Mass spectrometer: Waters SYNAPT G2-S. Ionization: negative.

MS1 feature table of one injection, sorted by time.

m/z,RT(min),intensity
217.027,12.61,1.6e2
253.946,12.61,1.3e2
180.920,12.66,3.2e2
128.968,12.66,2.0e2
223.034,12.66,1.8e2
295.012,12.66,1.7e2
167.966,12.66,1.6e2
697.288,12.66,1.6e2
600.151,12.66,1.4e2
410.005,12.72,2.0e2
283.122,12.72,1.3e2
599.302,12.77,5.8e2
377.132,12.77,2.8e2
857.355,12.77,2.2e2
162.921,12.77,1.9e2
474.996,12.77,1.9e2
190.816,12.77,1.8e2
839.166,12.82,3.0e2
688.329,12.82,2.8e2
353.034,12.82,1.6e2
387.140,12.82,1.5e2
211.054,12.82,1.4e2
84.907,12.82,1.3e2
612.325,12.87,3.9e2
741.215,12.87,3.7e2
330.997,12.87,2.0e2
157.871,12.87,1.6e2
295.044,12.87,1.6e2
290.031,12.87,1.5e2
485.095,12.87,1.4e2
144.868,12.92,2.6e2
410.008,12.92,2.1e2
712.340,12.92,1.7e2
154.003,12.92,1.6e2
185.012,12.92,1.6e2
514.129,12.92,1.4e2
304.798,12.97,3.3e2
198.950,12.97,1.9e2
554.052,12.97,1.8e2
717.330,12.97,1.6e2
